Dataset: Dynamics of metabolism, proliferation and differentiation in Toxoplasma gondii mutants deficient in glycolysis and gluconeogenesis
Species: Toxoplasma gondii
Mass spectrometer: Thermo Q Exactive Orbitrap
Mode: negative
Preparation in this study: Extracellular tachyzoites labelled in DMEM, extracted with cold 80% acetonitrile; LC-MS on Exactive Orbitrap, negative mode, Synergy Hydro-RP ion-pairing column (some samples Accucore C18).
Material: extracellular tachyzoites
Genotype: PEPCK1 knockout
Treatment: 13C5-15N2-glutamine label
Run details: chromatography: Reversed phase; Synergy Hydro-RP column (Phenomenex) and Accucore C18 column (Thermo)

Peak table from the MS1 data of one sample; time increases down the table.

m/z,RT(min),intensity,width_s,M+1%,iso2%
570.837,17.11,9.2e4,7,-,-
818.591,17.11,7.0e4,3,-,-
772.500,17.11,6.7e4,4,-,-
355.958,17.11,3.3e5,10,-,-
296.890,17.11,3.0e5,17,-,-
423.946,17.11,2.4e5,9,-,-
468.896,17.11,2.2e5,8,-,-
651.106,17.11,1.5e5,8,-,-
724.872,17.11,1.3e5,7,-,-
366.874,17.11,1.3e5,14,-,-
413.917,17.11,1.3e5,13,-,-
604.872,17.11,1.2e5,6,-,-
526.855,17.11,1.1e5,8,-,-
220.965,17.11,1.1e5,9,-,-
719.092,17.11,1.1e5,6,-,-
594.842,17.11,1.0e5,6,-,-
597.134,17.11,9.7e4,9,-,-
166.925,17.11,8.7e4,4,-,-
516.134,17.11,8.7e4,11,-,-
366.143,17.11,8.3e4,15,-,-
617.879,17.11,8.1e4,8,-,-
439.111,17.11,7.5e4,5,-,-
704.814,17.11,6.9e4,8,-,-
461.159,17.12,2.6e5,13,-,-
665.292,17.12,1.2e5,9,-,-
559.921,17.12,1.2e5,9,-,-
322.893,17.12,1.1e5,12,-,-
782.830,17.12,1.1e5,5,-,-
648.854,17.12,8.2e4,6,-,-
374.327,17.12,7.5e4,7,-,-
286.861,17.12,7.1e4,13,-,-
211.060,17.12,7.0e4,14,-,-
333.898,17.12,6.8e4,6,-,-
151.995,17.12,2.6e5,14,-,-
505.102,17.12,1.2e5,16,-,-
240.928,17.13,2.8e5,14,-,-
104.952,17.13,2.7e5,20,-,-
155.070,17.13,2.3e5,60,-,-
219.983,17.13,1.5e5,13,-,-
199.133,17.13,1.2e5,15,-,-
277.942,17.13,1.0e5,17,-,-
453.926,17.13,1.0e5,9,-,-
627.908,17.13,9.7e4,6,-,-
172.105,17.13,6.8e4,8,-,-
709.064,17.13,6.6e4,2,-,-
288.858,17.13,6.2e4,3,-,-
376.903,17.13,2.5e5,10,-,-
656.885,17.13,2.4e5,6,-,-
364.877,17.13,2.3e5,13,-,-
332.921,17.13,2.0e5,7,-,-
444.890,17.13,2.0e5,9,-,-
231.087,17.13,1.9e5,17,-,-
529.146,17.13,1.6e5,9,-,-
448.146,17.13,1.5e5,18,-,-
264.934,17.13,1.4e5,10,-,-
139.075,17.13,1.3e5,28,-,-
177.055,17.13,1.0e5,30,-,-
672.859,17.13,8.3e4,7,-,-
265.950,17.13,7.5e4,7,-,-
144.990,17.13,6.6e4,3,-,-
281.248,17.13,6.6e4,6,-,-
695.895,17.13,6.4e4,3,-,-
308.916,17.13,3.4e5,11,-,-
491.933,17.13,2.1e5,10,-,-
512.878,17.13,1.6e5,7,-,-
434.862,17.13,1.1e5,11,-,-
400.909,17.14,1.9e5,10,-,-
172.940,17.14,1.4e5,12,-,-
173.044,17.14,6.2e4,11,-,-
183.102,17.14,1.7e5,59,-,-
151.039,17.14,1.3e5,51,-,-
390.880,17.14,1.2e5,9,-,-
137.034,17.15,6.7e4,8,-,-
779.207,17.16,2.3e5,9,-,-
215.128,17.16,1.3e5,20,-,-
122.023,17.16,1.3e5,54,-,-
181.086,17.16,1.2e5,20,-,-
289.129,17.16,1.1e5,13,-,-
160.068,17.16,7.8e4,8,-,-
144.065,17.16,7.7e4,19,-,-
105.959,17.16,6.2e4,3,-,-
249.807,17.17,6.3e4,3,-,-
847.194,17.17,1.3e5,3,-,-
523.287,17.17,1.0e5,20,-,-
186.112,17.17,7.3e4,4,-,-
134.046,17.18,2.4e5,18,-,-
448.259,17.18,9.4e4,4,-,-
121.912,17.18,8.8e4,10,-,-
780.210,17.18,7.3e4,7,-,-
239.014,17.18,7.3e4,7,-,-
189.076,17.18,6.3e4,12,-,-
159.101,17.18,2.7e5,66,-,-
701.191,17.18,1.6e5,17,-,-
157.010,17.18,1.4e5,15,-,-
128.958,17.18,1.2e5,15,-,-
769.178,17.18,1.0e5,6,-,-
691.510,17.18,7.5e4,13,-,-
887.288,17.18,7.1e4,4,-,-
311.222,17.19,1.8e5,26,-,-
703.189,17.19,7.7e4,7,-,-
